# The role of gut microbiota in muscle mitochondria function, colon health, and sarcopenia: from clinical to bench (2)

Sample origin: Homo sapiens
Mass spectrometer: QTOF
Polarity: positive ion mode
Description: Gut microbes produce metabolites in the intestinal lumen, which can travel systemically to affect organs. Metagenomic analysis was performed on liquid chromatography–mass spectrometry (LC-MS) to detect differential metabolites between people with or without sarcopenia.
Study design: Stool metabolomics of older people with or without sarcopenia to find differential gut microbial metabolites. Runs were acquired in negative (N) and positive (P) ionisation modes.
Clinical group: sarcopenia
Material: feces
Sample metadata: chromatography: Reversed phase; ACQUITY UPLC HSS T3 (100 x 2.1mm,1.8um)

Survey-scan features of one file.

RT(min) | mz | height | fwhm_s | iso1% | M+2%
4.25 | 210.113 | 3.3e2 | 10 | - | -
4.25 | 381.189 | 3.2e2 | 5 | - | -
4.26 | 357.094 | 9.3e2 | 3 | - | -
4.26 | 180.978 | 8.8e2 | 29 | - | -
4.26 | 287.091 | 5.9e2 | 2 | - | -
4.26 | 331.162 | 5.6e2 | 4 | - | -
4.26 | 182.049 | 4.6e2 | 2 | - | -
4.26 | 565.300 | 4.1e2 | 5 | - | -
4.26 | 485.303 | 3.7e2 | 3 | - | -
4.26 | 492.234 | 3.5e2 | 2 | - | -
4.26 | 365.193 | 3.5e2 | 22 | - | -
4.26 | 180.102 | 3.1e2 | 3 | - | -
4.26 | 223.095 | 3.0e2 | 3 | - | -
4.27 | 667.331 | 1.1e3 | 7 | - | -
4.27 | 141.023 | 9.4e2 | 3 | - | -
4.27 | 635.305 | 8.6e2 | 4 | 40 | -
4.27 | 652.872 | 6.2e2 | 3 | 52 | -
4.27 | 279.159 | 5.9e2 | 37 | - | -
4.27 | 183.101 | 4.4e2 | 4 | - | -
4.27 | 299.011 | 4.2e2 | 2 | - | -
4.27 | 581.364 | 3.9e2 | 11 | - | -
4.27 | 595.344 | 3.1e2 | 9 | - | -
4.28 | 334.165 | 9.9e2 | 3 | - | -
4.28 | 339.121 | 5.5e2 | 2 | - | -
4.28 | 591.315 | 3.7e2 | 5 | - | -
4.29 | 349.248 | 7.5e2 | 4 | - | -
4.29 | 265.024 | 3.5e2 | 2 | - | -
4.29 | 472.255 | 9.5e2 | 3 | - | -
4.29 | 285.158 | 7.7e2 | 2 | - | -
4.29 | 383.216 | 7.0e2 | 3 | - | -
4.29 | 126.091 | 2.8e2 | 3 | - | -
4.30 | 394.258 | 1.6e3 | 3 | - | -
4.30 | 263.175 | 1.6e3 | 3 | - | -
4.30 | 674.885 | 6.9e2 | 4 | 67 | -
4.30 | 444.260 | 2.7e2 | 2 | - | -
4.31 | 268.117 | 7.6e2 | 3 | - | -
4.31 | 672.408 | 6.6e2 | 4 | 72 | -
4.31 | 94.041 | 4.4e2 | 52 | - | -
4.32 | 412.212 | 7.1e2 | 2 | - | -
4.32 | 414.335 | 5.2e2 | 3 | - | -
4.33 | 659.301 | 4.0e2 | 2 | - | -
4.34 | 164.136 | 7.4e2 | 9 | - | -
4.34 | 72.938 | 2.9e2 | 3 | - | -
4.34 | 696.898 | 5.5e2 | 3 | 77 | -
4.34 | 405.244 | 2.9e2 | 4 | - | -
4.34 | 485.303 | 2.5e2 | 2 | - | -
4.35 | 264.075 | 4.2e2 | 6 | - | -
4.36 | 392.291 | 1.2e3 | 4 | 27 | -
4.36 | 694.421 | 6.9e2 | 4 | - | -
4.36 | 83.086 | 5.7e2 | 9 | - | -
4.36 | 201.086 | 3.8e2 | 4 | - | -
4.37 | 194.118 | 1.6e3 | 3 | - | -
4.37 | 468.248 | 8.2e2 | 7 | 31 | -
4.37 | 245.123 | 4.0e2 | 5 | - | -
4.38 | 375.189 | 1.2e3 | 8 | - | -
4.38 | 243.206 | 7.0e2 | 2 | - | -
4.38 | 718.911 | 4.5e2 | 3 | 107 | -
4.38 | 101.096 | 4.3e2 | 6 | - | -
4.38 | 579.348 | 3.5e2 | 16 | - | -
4.38 | 363.263 | 1.1e3 | 6 | - | -
4.38 | 468.306 | 1.1e3 | 19 | 33 | -
4.38 | 337.174 | 1.1e3 | 2 | - | -
4.38 | 359.157 | 1.1e3 | 3 | - | -
4.38 | 716.433 | 6.2e2 | 4 | 78 | -
4.38 | 55.054 | 5.0e2 | 6 | - | -
4.38 | 334.237 | 4.4e2 | 2 | - | -
4.39 | 391.162 | 3.1e2 | 4 | - | -
4.40 | 636.373 | 7.4e2 | 3 | - | -
4.40 | 369.224 | 3.2e2 | 5 | - | -
4.40 | 99.044 | 2.9e2 | 5 | - | -
4.41 | 229.227 | 1.6e3 | 2 | - | -
4.41 | 269.136 | 5.6e2 | 3 | - | -
4.41 | 383.205 | 4.1e2 | 19 | - | -
4.41 | 57.071 | 4.1e2 | 7 | - | -
4.41 | 267.121 | 3.5e2 | 4 | - | -
4.41 | 127.075 | 2.7e2 | 4 | - | -
4.42 | 638.389 | 1.6e3 | 3 | 36 | -
4.42 | 297.168 | 6.8e2 | 7 | - | -
4.42 | 227.059 | 4.8e2 | 2 | - | -
4.42 | 367.208 | 4.3e2 | 5 | - | -
4.42 | 565.368 | 3.1e2 | 5 | - | -
4.43 | 738.448 | 5.0e2 | 4 | 74 | -
4.43 | 319.158 | 4.8e2 | 7 | - | -
4.43 | 740.925 | 4.5e2 | 3 | 78 | -
4.43 | 261.147 | 3.9e2 | 4 | - | -
4.43 | 95.085 | 2.9e2 | 2 | - | -
4.43 | 113.060 | 2.8e2 | 3 | - | -
4.43 | 210.113 | 1.6e3 | 7 | - | -
4.43 | 357.180 | 4.6e2 | 8 | - | -
4.44 | 377.145 | 1.7e3 | 3 | - | -
4.44 | 645.348 | 1.4e3 | 2 | - | -
4.44 | 667.332 | 1.2e3 | 3 | 42 | -
4.44 | 715.330 | 7.0e2 | 2 | - | -
4.44 | 641.354 | 4.4e2 | 2 | - | -
4.44 | 239.126 | 3.3e2 | 3 | - | -
4.44 | 383.155 | 3.2e2 | 2 | - | -
4.45 | 713.371 | 1.4e3 | 2 | 44 | -
4.45 | 335.196 | 1.4e3 | 9 | 25 | -
4.45 | 235.180 | 3.1e2 | 8 | - | -
4.46 | 455.265 | 1.1e3 | 3 | - | -
4.46 | 693.368 | 5.9e2 | 2 | - | -
4.46 | 760.461 | 4.2e2 | 3 | 67 | -
4.47 | 389.168 | 1.5e3 | 3 | - | -
4.47 | 367.220 | 9.5e2 | 2 | - | -
4.47 | 594.363 | 7.3e2 | 3 | - | -
4.47 | 575.335 | 6.2e2 | 4 | - | -
4.47 | 320.171 | 4.2e2 | 3 | - | -
4.47 | 436.268 | 3.5e2 | 3 | - | -
4.48 | 195.139 | 6.1e2 | 14 | - | -
4.48 | 220.127 | 1.6e3 | 3 | - | -
4.48 | 275.109 | 1.1e3 | 3 | - | -
4.48 | 163.093 | 6.7e2 | 2 | - | -
4.48 | 539.316 | 5.1e2 | 2 | - | -
4.48 | 130.159 | 3.0e2 | 10 | - | -
4.49 | 176.103 | 1.1e3 | 3 | - | -
4.49 | 550.305 | 3.6e2 | 2 | - | -
4.49 | 782.472 | 3.5e2 | 2 | - | -
4.50 | 406.259 | 1.3e3 | 4 | 20 | -
4.50 | 332.205 | 3.3e2 | 4 | - | -
4.51 | 306.264 | 4.1e2 | 3 | - | -
4.51 | 784.950 | 2.7e2 | 3 | - | -
4.52 | 312.254 | 3.0e2 | 3 | - | -
4.53 | 377.145 | 1.4e3 | 3 | - | -
4.53 | 136.076 | 1.3e3 | 3 | - | -
4.53 | 677.373 | 9.7e2 | 2 | - | -
4.53 | 336.141 | 7.5e2 | 6 | - | -
4.53 | 645.347 | 7.2e2 | 2 | - | -
4.53 | 307.163 | 6.9e2 | 5 | - | -
4.53 | 322.237 | 4.2e2 | 3 | - | -
4.53 | 99.044 | 3.2e2 | 11 | - | -
4.53 | 804.485 | 2.7e2 | 2 | - | -
4.53 | 267.121 | 2.4e2 | 3 | - | -
4.53 | 488.252 | 6.2e2 | 3 | - | -
4.53 | 510.235 | 2.9e2 | 2 | - | -
4.54 | 420.273 | 1.3e3 | 4 | 34 | -
4.54 | 367.218 | 1.2e3 | 2 | - | -
4.54 | 337.161 | 4.1e2 | 8 | - | -
4.54 | 227.127 | 4.0e2 | 19 | - | -
4.54 | 276.138 | 3.9e2 | 2 | - | -
4.54 | 82.998 | 3.4e2 | 15 | - | -
4.54 | 193.122 | 3.2e2 | 3 | - | -
4.54 | 91.055 | 3.1e2 | 6 | - | -
4.54 | 330.263 | 3.0e2 | 5 | - | -
4.55 | 256.964 | 1.0e3 | 27 | - | -
4.55 | 579.348 | 4.7e2 | 10 | - | -
4.55 | 281.174 | 4.1e2 | 9 | - | -
4.55 | 277.141 | 3.9e2 | 12 | - | -
4.55 | 362.252 | 3.4e2 | 2 | - | -
4.55 | 225.148 | 3.3e2 | 2 | - | -
4.55 | 241.144 | 2.7e2 | 4 | - | -
4.56 | 309.205 | 6.9e2 | 9 | - | -
4.56 | 197.117 | 3.9e2 | 10 | - | -
4.56 | 239.126 | 3.8e2 | 3 | - | -
4.56 | 213.148 | 3.5e2 | 8 | - | -
4.56 | 102.969 | 3.3e2 | 5 | - | -
4.56 | 113.060 | 3.2e2 | 10 | - | -
4.56 | 179.107 | 2.9e2 | 4 | - | -
4.57 | 418.212 | 8.6e2 | 4 | 39 | -
4.57 | 219.112 | 5.5e2 | 2 | - | -
4.57 | 349.199 | 4.5e2 | 14 | - | -
4.57 | 565.368 | 4.4e2 | 7 | - | -
4.57 | 127.075 | 4.0e2 | 7 | - | -
4.57 | 99.979 | 3.9e2 | 19 | - | -
4.57 | 365.194 | 3.8e2 | 8 | - | -
4.57 | 577.334 | 3.1e2 | 6 | - | -
4.57 | 219.138 | 2.9e2 | 5 | - | -
4.57 | 291.195 | 2.6e2 | 3 | - | -
4.58 | 325.201 | 4.6e2 | 7 | - | -
4.58 | 351.191 | 1.3e3 | 6 | - | -
4.58 | 373.173 | 7.1e2 | 6 | - | -
4.58 | 374.289 | 6.6e2 | 7 | - | -
4.58 | 226.144 | 6.0e2 | 4 | - | -
4.58 | 317.136 | 4.3e2 | 3 | - | -
4.58 | 281.135 | 3.2e2 | 5 | - | -
4.59 | 292.227 | 9.2e2 | 3 | - | -
4.59 | 156.102 | 6.5e2 | 5 | - | -
4.59 | 267.158 | 4.6e2 | 7 | - | -
4.59 | 337.163 | 4.3e2 | 8 | - | -
4.59 | 95.086 | 3.9e2 | 9 | - | -
4.59 | 332.995 | 3.8e2 | 3 | - | -
4.59 | 655.370 | 3.8e2 | 3 | - | -
4.60 | 196.097 | 1.6e3 | 6 | - | -
4.60 | 184.096 | 1.6e3 | 5 | - | -
4.60 | 377.170 | 1.2e3 | 3 | - | -
4.60 | 235.028 | 1.1e3 | 3 | - | -
4.60 | 361.154 | 8.9e2 | 4 | - | -
4.60 | 321.179 | 5.4e2 | 4 | - | -
4.60 | 627.373 | 4.3e2 | 2 | - | -
4.60 | 563.353 | 4.0e2 | 11 | - | -
4.60 | 327.168 | 4.0e2 | 5 | - | -
4.60 | 163.006 | 3.3e2 | 2 | - | -
4.60 | 237.185 | 2.8e2 | 2 | - | -
4.61 | 216.034 | 1.6e3 | 4 | - | -
4.61 | 341.147 | 1.3e3 | 3 | - | -
4.61 | 175.006 | 1.2e3 | 4 | - | -
4.61 | 180.102 | 9.9e2 | 6 | - | -
4.61 | 623.342 | 9.5e2 | 4 | - | -
4.61 | 108.081 | 8.5e2 | 5 | - | -
4.61 | 333.041 | 7.3e2 | 3 | - | -
4.61 | 166.087 | 7.0e2 | 4 | - | -
4.61 | 663.333 | 5.1e2 | 2 | - | -
4.61 | 233.048 | 4.5e2 | 2 | - | -
4.61 | 194.118 | 3.7e2 | 4 | - | -
4.61 | 409.026 | 2.7e2 | 2 | - | -
4.61 | 469.308 | 2.6e2 | 3 | - | -
4.62 | 257.010 | 6.8e2 | 4 | - | -
4.62 | 133.086 | 4.9e2 | 4 | - | -
4.62 | 337.132 | 3.7e2 | 3 | - | -
4.62 | 309.168 | 3.6e2 | 9 | - | -
4.62 | 123.081 | 2.9e2 | 8 | - | -
4.63 | 151.096 | 9.0e2 | 5 | - | -
4.63 | 245.116 | 4.6e2 | 3 | - | -
4.63 | 269.137 | 3.0e2 | 2 | - | -
4.63 | 224.185 | 2.9e2 | 2 | - | -
4.63 | 329.232 | 4.2e2 | 6 | - | -
4.63 | 293.211 | 4.1e2 | 7 | - | -
4.63 | 95.049 | 3.7e2 | 7 | - | -
4.64 | 265.188 | 1.1e3 | 3 | - | -
4.64 | 775.341 | 1.1e3 | 2 | - | -
4.64 | 370.165 | 4.8e2 | 3 | - | -
4.64 | 311.222 | 4.2e2 | 3 | - | -
4.64 | 87.044 | 3.7e2 | 11 | - | -
4.64 | 225.148 | 3.0e2 | 4 | - | -
4.65 | 410.157 | 1.2e3 | 3 | - | -
4.65 | 347.242 | 1.1e3 | 3 | - | -
4.65 | 212.129 | 8.9e2 | 9 | - | -
4.65 | 349.284 | 7.4e2 | 2 | - | -
4.65 | 390.284 | 5.0e2 | 2 | - | -
4.65 | 581.363 | 4.1e2 | 19 | - | -
4.66 | 391.183 | 6.5e2 | 3 | - | -
4.66 | 312.254 | 4.6e2 | 3 | - | -
4.67 | 408.165 | 1.6e3 | 2 | - | -
4.67 | 303.134 | 8.8e2 | 2 | - | -
4.67 | 357.141 | 5.3e2 | 2 | - | -
4.67 | 335.158 | 5.2e2 | 2 | - | -
4.67 | 187.064 | 3.3e2 | 3 | - | -
4.68 | 377.280 | 8.3e2 | 3 | - | -
4.68 | 205.060 | 7.3e2 | 2 | - | -
4.68 | 183.078 | 7.0e2 | 3 | - | -
4.68 | 326.211 | 6.1e2 | 2 | - | -
4.68 | 616.316 | 3.6e2 | 10 | - | -
4.71 | 317.152 | 9.2e2 | 7 | - | -
4.71 | 631.282 | 2.9e2 | 5 | - | -
4.73 | 615.314 | 9.9e2 | 11 | - | -
4.74 | 336.253 | 9.8e2 | 4 | - | -
4.74 | 267.120 | 5.4e2 | 3 | - | -
4.74 | 317.653 | 3.3e2 | 5 | - | -
4.75 | 303.134 | 6.8e2 | 3 | - | -
4.75 | 319.165 | 5.7e2 | 6 | - | -
4.78 | 647.340 | 6.6e2 | 5 | - | -
4.80 | 937.501 | 1.1e3 | 2 | 64 | -
4.80 | 353.206 | 4.5e2 | 2 | - | -
4.81 | 663.333 | 1.2e3 | 2 | - | -
4.81 | 180.102 | 8.9e2 | 4 | - | -
4.81 | 359.132 | 8.5e2 | 3 | - | -
4.81 | 303.170 | 5.2e2 | 2 | - | -
4.81 | 196.097 | 4.5e2 | 3 | - | -
4.82 | 422.289 | 7.8e2 | 4 | - | -
4.82 | 305.185 | 4.9e2 | 6 | - | -
4.82 | 420.274 | 4.7e2 | 6 | - | -
4.83 | 355.295 | 6.4e2 | 3 | - | -
4.83 | 352.248 | 5.1e2 | 6 | - | -
4.83 | 369.223 | 3.5e2 | 6 | - | -
4.84 | 502.253 | 7.3e2 | 4 | - | -
4.85 | 450.295 | 4.6e2 | 4 | - | -
4.85 | 207.159 | 3.5e2 | 9 | - | -
4.88 | 496.308 | 3.4e2 | 2 | - | -
4.91 | 472.243 | 4.8e2 | 6 | - | -
4.92 | 351.191 | 1.0e3 | 4 | - | -
4.92 | 82.998 | 4.1e2 | 20 | - | -
4.92 | 319.164 | 3.9e2 | 5 | - | -
4.92 | 373.173 | 4.5e2 | 3 | - | -
4.93 | 333.181 | 1.3e3 | 3 | - | -
4.93 | 387.188 | 5.8e2 | 2 | - | -
4.94 | 295.152 | 3.5e2 | 6 | - | -
4.94 | 291.195 | 2.7e2 | 2 | - | -
4.95 | 375.189 | 6.2e2 | 8 | - | -
4.95 | 405.178 | 5.9e2 | 2 | - | -
4.95 | 255.065 | 4.6e2 | 2 | - | -
4.95 | 136.076 | 3.2e2 | 2 | - | -
4.96 | 647.339 | 7.3e2 | 5 | - | -
4.96 | 232.094 | 7.1e2 | 6 | - | -
4.96 | 755.417 | 5.4e2 | 2 | - | -
4.97 | 422.289 | 9.7e2 | 6 | - | -
4.97 | 364.248 | 4.0e2 | 6 | - | -
4.97 | 187.064 | 3.7e2 | 33 | - | -
4.99 | 334.237 | 1.3e3 | 4 | 28 | -
4.99 | 381.201 | 8.4e2 | 4 | - | -
4.99 | 340.176 | 6.2e2 | 4 | - | -
5.00 | 300.145 | 4.6e2 | 2 | - | -
5.00 | 305.099 | 4.1e2 | 2 | - | -
5.01 | 383.199 | 3.1e2 | 5 | - | -
5.02 | 497.224 | 7.4e2 | 2 | - | -
5.02 | 473.228 | 5.6e2 | 5 | - | -
5.02 | 235.131 | 4.9e2 | 32 | - | -
5.02 | 237.112 | 2.9e2 | 2 | - | -
5.02 | 432.274 | 5.1e2 | 5 | - | -
5.02 | 305.184 | 4.0e2 | 4 | - | -
5.02 | 114.948 | 2.8e2 | 3 | - | -
5.05 | 195.138 | 7.6e2 | 28 | - | -
5.05 | 613.298 | 3.7e2 | 3 | - | -
5.05 | 624.345 | 2.9e2 | 6 | - | -
5.05 | 309.167 | 2.8e2 | 3 | - | -
5.07 | 99.980 | 4.8e2 | 40 | - | -
5.07 | 265.141 | 4.3e2 | 25 | - | -
5.07 | 221.116 | 3.0e2 | 10 | - | -
5.07 | 391.295 | 9.1e2 | 3 | - | -
5.07 | 229.141 | 4.7e2 | 40 | - | -
5.07 | 239.163 | 4.1e2 | 9 | - | -
5.07 | 193.121 | 3.4e2 | 8 | - | -
5.07 | 269.137 | 2.8e2 | 3 | - | -
5.08 | 213.148 | 4.1e2 | 75 | - | -
5.08 | 181.122 | 3.9e2 | 21 | - | -
5.09 | 251.163 | 4.9e2 | 46 | - | -
5.09 | 434.290 | 4.6e2 | 7 | - | -
5.09 | 485.228 | 4.5e2 | 2 | - | -
5.09 | 211.133 | 4.4e2 | 15 | - | -
5.09 | 253.142 | 4.4e2 | 32 | - | -
5.10 | 381.311 | 1.2e3 | 3 | - | -
5.10 | 367.209 | 9.6e2 | 12 | - | -
5.10 | 163.133 | 8.4e2 | 34 | - | -
5.10 | 369.224 | 6.9e2 | 13 | - | -
5.10 | 656.371 | 4.1e2 | 6 | - | -
5.10 | 605.294 | 3.8e2 | 2 | - | -
5.10 | 351.214 | 3.7e2 | 10 | - | -
5.10 | 545.311 | 3.6e2 | 3 | - | -
5.11 | 452.311 | 1.4e3 | 9 | 28 | -
5.11 | 621.327 | 4.8e2 | 4 | - | -
5.12 | 353.207 | 1.2e3 | 3 | - | -
5.12 | 426.275 | 9.6e2 | 4 | 33 | -
5.12 | 249.147 | 3.6e2 | 5 | - | -
5.13 | 547.327 | 1.4e3 | 4 | 31 | -
5.13 | 494.292 | 8.7e2 | 2 | - | -
5.13 | 655.369 | 8.0e2 | 11 | - | -
5.14 | 242.130 | 4.3e2 | 2 | - | -
5.15 | 306.092 | 1.1e3 | 4 | - | -
5.15 | 162.031 | 1.1e3 | 3 | - | -
5.15 | 98.070 | 6.1e2 | 3 | - | -
5.15 | 114.064 | 5.1e2 | 2 | - | -
5.15 | 345.051 | 3.4e2 | 2 | - | -
5.16 | 259.097 | 7.3e2 | 3 | - | -
5.16 | 305.180 | 3.5e2 | 8 | - | -
5.16 | 547.356 | 3.1e2 | 6 | - | -
5.16 | 635.305 | 2.9e2 | 2 | - | -
5.17 | 475.243 | 8.5e2 | 4 | - | -
5.17 | 107.070 | 4.4e2 | 56 | - | -
5.18 | 385.212 | 7.3e2 | 3 | - | -
5.18 | 401.336 | 5.9e2 | 3 | - | -
5.18 | 607.346 | 5.5e2 | 6 | - | -
5.18 | 342.227 | 4.6e2 | 50 | - | -
5.18 | 267.157 | 4.4e2 | 64 | - | -
5.18 | 207.159 | 4.1e2 | 17 | - | -
5.18 | 82.998 | 4.0e2 | 29 | - | -
5.20 | 101.950 | 1.4e3 | 146 | - | -
5.20 | 563.353 | 5.0e2 | 22 | - | -
5.20 | 345.144 | 3.4e2 | 2 | - | -
5.21 | 621.327 | 4.5e2 | 4 | - | -
5.21 | 348.252 | 4.2e2 | 5 | - | -
5.21 | 565.337 | 4.0e2 | 18 | - | -
5.21 | 549.375 | 2.7e2 | 6 | - | -
5.22 | 295.151 | 1.1e3 | 3 | - | -
5.22 | 237.148 | 5.0e2 | 64 | - | -
5.22 | 353.153 | 4.6e2 | 2 | - | -
5.22 | 255.159 | 4.3e2 | 21 | - | -
5.22 | 623.342 | 9.6e2 | 5 | 36 | -
5.22 | 424.259 | 7.7e2 | 4 | - | -
5.22 | 225.148 | 6.1e2 | 23 | - | -
5.22 | 375.190 | 3.7e2 | 4 | - | -
5.22 | 262.981 | 3.3e2 | 14 | - | -
5.23 | 486.368 | 7.0e2 | 7 | - | -
5.23 | 595.264 | 5.1e2 | 4 | - | -
5.23 | 127.075 | 2.9e2 | 13 | - | -
5.23 | 251.125 | 2.6e2 | 5 | - | -
5.24 | 605.295 | 2.8e2 | 4 | - | -
5.24 | 259.144 | 2.7e2 | 2 | - | -
5.25 | 561.174 | 8.3e2 | 5 | 37 | -
5.25 | 323.185 | 5.8e2 | 31 | - | -
5.25 | 328.176 | 5.8e2 | 4 | - | -
5.25 | 305.183 | 5.2e2 | 5 | - | -
5.25 | 351.215 | 3.5e2 | 4 | - | -
5.26 | 565.368 | 4.5e2 | 19 | - | -
5.26 | 350.268 | 4.2e2 | 2 | - | -
5.26 | 220.206 | 3.7e2 | 2 | - | -
5.26 | 113.060 | 3.4e2 | 20 | - | -
5.26 | 547.359 | 3.4e2 | 6 | - | -
5.27 | 95.085 | 4.7e2 | 69 | - | -
5.27 | 581.366 | 4.4e2 | 6 | - | -
5.27 | 309.167 | 3.2e2 | 7 | - | -
5.27 | 399.191 | 7.3e2 | 6 | - | -
5.27 | 266.102 | 6.7e2 | 3 | - | -
5.27 | 423.189 | 6.7e2 | 2 | - | -
5.27 | 124.076 | 4.6e2 | 3 | - | -
5.27 | 227.164 | 3.9e2 | 21 | - | -
5.28 | 477.404 | 6.3e2 | 5 | - | -
5.28 | 365.193 | 5.9e2 | 18 | - | -
5.28 | 383.201 | 5.5e2 | 8 | - | -
5.28 | 200.164 | 4.5e2 | 12 | - | -
5.28 | 608.314 | 3.4e2 | 2 | - | -
5.28 | 351.190 | 2.9e2 | 4 | - | -
5.29 | 446.289 | 7.0e2 | 4 | - | -
